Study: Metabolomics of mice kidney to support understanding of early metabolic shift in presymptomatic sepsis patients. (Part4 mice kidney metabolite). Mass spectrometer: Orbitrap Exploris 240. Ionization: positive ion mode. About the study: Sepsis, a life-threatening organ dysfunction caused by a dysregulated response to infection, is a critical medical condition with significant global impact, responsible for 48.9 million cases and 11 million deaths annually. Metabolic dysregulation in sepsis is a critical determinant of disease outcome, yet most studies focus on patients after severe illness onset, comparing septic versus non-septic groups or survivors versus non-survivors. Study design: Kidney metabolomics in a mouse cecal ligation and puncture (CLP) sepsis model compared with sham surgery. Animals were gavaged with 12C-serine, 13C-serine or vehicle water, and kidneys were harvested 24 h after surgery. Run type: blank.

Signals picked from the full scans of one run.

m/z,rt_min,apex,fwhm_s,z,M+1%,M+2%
101.096,9.70,5.5e6,18,-,-,-
111.117,9.70,3.6e6,2,-,-,-
672.411,9.70,1.1e6,9,1,45,11
628.385,9.71,7.6e5,9,1,39,13
199.169,9.73,2.1e7,4,1,12,-
111.117,9.73,1.1e7,3,1,8,-
304.248,9.73,7.2e6,4,1,17,2
69.070,9.73,1.9e6,16,1,5,-
444.362,9.74,6.3e5,4,1,27,-
485.811,9.82,7.0e5,3,-,-,-
87.080,9.83,2.7e7,11,-,-,-
343.332,9.90,6.9e5,4,1,20,-
87.080,9.91,2.6e7,4,-,-,-
485.812,9.92,8.7e5,3,-,-,-
702.501,9.92,7.2e5,4,1,36,-
658.474,9.93,1.0e6,4,1,38,11
614.448,9.94,1.4e6,4,1,39,10
570.422,9.96,1.5e6,4,1,37,7
526.395,9.97,1.4e6,4,1,29,-
438.343,9.97,6.2e5,4,1,22,-
463.131,9.98,1.2e6,4,1,38,25
482.369,9.98,8.8e5,4,1,29,-
73.065,10.00,6.4e6,9,-,-,-
101.096,10.02,5.2e6,10,-,-,-
402.358,10.03,1.9e6,5,1,22,-
272.258,10.05,1.2e6,5,1,16,-
73.065,10.08,6.8e6,13,-,-,-
228.232,10.15,9.9e5,4,1,14,-
299.258,10.19,7.5e5,11,1,18,-
251.047,10.27,6.1e6,5,1,12,-
101.096,10.27,5.2e6,9,-,-,-
363.172,10.27,6.9e5,5,1,20,-
101.096,10.30,5.0e6,3,-,-,-
87.080,10.37,2.6e7,3,-,-,-
101.096,10.37,5.3e6,7,-,-,-
485.811,10.37,9.2e5,3,-,-,-
73.065,10.38,6.5e6,9,-,-,-
87.080,10.52,2.6e7,4,-,-,-
488.325,10.57,6.4e5,5,1,24,-
172.133,10.63,9.2e5,7,1,10,-
285.242,10.63,7.7e5,5,1,17,-
194.115,10.63,7.5e5,5,-,-,-
325.235,10.64,2.2e6,4,1,20,-
303.253,10.64,8.9e5,5,1,15,-
101.096,10.68,5.2e6,14,-,-,-
452.395,10.69,6.8e5,5,1,26,-
532.352,10.70,6.9e5,5,1,25,-
87.080,10.75,2.6e7,4,-,-,-
87.080,10.80,2.8e7,4,-,-,-
73.065,10.80,6.6e6,15,-,-,-
496.421,10.81,6.4e5,5,1,27,-
639.398,10.82,6.8e5,5,2,80,-
617.385,10.84,7.6e5,5,2,69,-
595.372,10.87,9.9e5,5,2,64,-
573.359,10.90,9.1e5,7,2,75,-
551.345,10.94,9.0e5,6,2,62,-
87.080,10.95,2.6e7,4,-,-,-
529.332,10.96,7.0e5,7,2,80,-
253.214,11.03,7.1e5,5,1,14,-
101.096,11.06,5.2e6,9,-,-,-
644.495,11.06,6.7e5,5,1,46,-
87.080,11.08,2.8e7,7,-,-,-
600.468,11.08,8.7e5,5,1,35,-
391.284,11.10,3.0e6,12,1,27,4
556.442,11.12,1.1e6,5,1,35,9
413.266,11.12,9.9e5,12,1,27,-
512.416,11.14,1.4e6,5,1,29,7
468.390,11.17,1.5e6,5,1,31,-
275.258,11.18,2.3e6,5,1,15,-
654.332,11.19,1.7e6,6,1,40,7
424.364,11.19,1.6e6,5,1,28,5
380.337,11.20,1.1e6,5,1,26,-
363.311,11.21,7.7e5,5,1,20,-
319.284,11.22,1.1e6,5,1,16,-
336.311,11.22,6.9e5,5,1,21,-
87.080,11.28,2.7e7,16,-,-,-
73.065,11.28,6.4e6,3,-,-,-
101.096,11.28,5.2e6,10,-,-,-
101.096,11.37,5.2e6,4,-,-,-
73.065,11.43,6.6e6,5,-,-,-
683.294,11.43,7.2e5,99,-,-,-
658.510,11.48,6.2e5,8,1,41,-
614.484,11.50,8.4e5,8,1,32,-
87.080,11.52,2.8e7,5,1,0,-
570.458,11.53,9.7e5,9,1,34,8
87.080,11.55,2.5e7,4,1,0,-
660.309,11.55,9.4e5,108,-,-,-
677.335,11.57,1.5e6,111,1,33,-
526.432,11.57,9.7e5,9,1,31,-
698.264,11.60,9.9e5,108,-,-,-
482.405,11.60,8.4e5,9,1,29,-
101.096,11.62,5.3e6,7,-,-,-
371.316,11.73,1.2e6,13,1,25,-
101.096,11.75,5.2e6,9,-,-,-
87.080,11.79,2.7e7,9,-,-,-
87.080,11.83,2.7e7,3,-,-,-
430.389,11.84,7.1e5,6,1,29,-
570.458,11.85,8.9e5,7,-,-,-
526.431,11.88,8.1e5,9,1,32,-
482.405,11.94,7.4e5,8,1,33,-
87.080,11.97,2.7e7,9,-,-,-
87.080,12.01,2.6e7,5,-,-,-
73.065,12.03,6.4e6,5,-,-,-
101.096,12.03,5.3e6,7,-,-,-
73.065,12.11,6.3e6,13,-,-,-
101.096,12.14,5.2e6,6,-,-,-
256.264,12.18,4.0e6,6,1,17,-
278.245,12.19,9.5e5,5,1,18,-
101.096,12.21,5.2e6,5,-,-,-
87.080,12.30,2.7e7,4,-,-,-
73.065,12.33,6.2e6,5,-,-,-
101.096,12.34,5.2e6,10,-,-,-
73.065,12.40,6.2e6,5,-,-,-
73.065,12.45,6.4e6,14,-,-,-
101.096,12.45,5.1e6,4,-,-,-
87.080,12.46,2.8e7,6,-,-,-
101.096,12.53,5.0e6,6,-,-,-
87.080,12.57,2.7e7,6,-,-,-
101.096,12.67,5.2e6,7,-,-,-
87.080,12.70,2.7e7,9,-,-,-
73.065,12.70,6.1e6,9,-,-,-
101.096,12.81,5.1e6,3,-,-,-
87.080,12.82,2.6e7,3,-,-,-
73.065,12.84,6.3e6,5,-,-,-
485.811,12.91,3.3e6,3,-,-,-
503.822,12.91,1.9e6,3,-,-,-
282.279,12.91,1.1e6,7,1,22,-
471.796,12.91,9.9e5,3,-,-,-
470.812,12.91,6.8e5,3,-,-,-
483.816,12.91,6.3e5,4,-,-,-
101.096,12.98,5.1e6,9,-,-,-
73.065,12.99,6.2e6,6,-,-,-
313.274,13.01,2.3e6,7,1,18,-
348.311,13.01,9.4e5,7,1,23,-
353.266,13.02,9.2e6,7,1,20,3
331.284,13.02,4.9e6,7,1,20,2
369.240,13.02,9.4e5,7,1,23,-
101.096,13.07,5.1e6,3,-,-,-
73.065,13.15,6.5e6,7,-,-,-
101.096,13.16,5.1e6,6,-,-,-
87.080,13.17,2.7e7,5,-,-,-
73.065,13.25,5.9e6,5,-,-,-
73.065,13.29,6.4e6,5,-,-,-
87.080,13.30,2.7e7,13,-,-,-
101.096,13.31,5.2e6,12,-,-,-
73.065,13.48,6.3e6,9,-,-,-
87.080,13.49,2.6e7,3,1,0,-
101.096,13.52,5.2e6,12,-,-,-
101.096,13.61,5.3e6,11,-,-,-
73.065,13.69,6.3e6,9,-,-,-
87.080,13.78,2.7e7,3,-,-,-
87.080,13.84,2.7e7,5,-,-,-
73.065,13.85,6.4e6,10,-,-,-
101.096,13.85,5.2e6,3,-,-,-
101.096,14.02,5.2e6,7,-,-,-
73.065,14.06,6.4e6,9,-,-,-
485.811,14.14,2.1e6,3,-,-,-
503.822,14.14,1.1e6,3,-,-,-
87.080,14.15,2.6e7,11,-,-,-
101.096,14.16,5.3e6,9,-,-,-
73.065,14.30,6.2e6,22,-,-,-
485.811,14.33,2.7e6,3,-,-,-
503.822,14.33,1.6e6,3,-,-,-
294.920,14.33,1.0e6,3,-,-,-
471.796,14.33,8.2e5,4,-,-,-
470.812,14.33,7.8e5,3,-,-,-
87.080,14.42,2.6e7,5,1,0,-
101.096,14.44,5.2e6,5,-,-,-
485.811,14.52,1.7e6,3,-,-,-
503.822,14.52,1.1e6,3,-,-,-
87.080,14.62,2.7e7,12,-,-,-
312.326,14.62,2.8e6,14,1,23,2
87.080,14.65,2.5e7,4,-,-,-
101.096,14.65,5.3e6,21,-,-,-
485.812,14.65,4.0e6,3,-,-,-
503.822,14.65,1.8e6,3,-,-,-
294.920,14.65,1.1e6,3,-,-,-
471.796,14.65,1.1e6,4,-,-,-
73.065,14.78,6.3e6,15,-,-,-
87.080,14.85,2.6e7,5,1,0,-
101.096,14.89,5.1e6,6,-,-,-
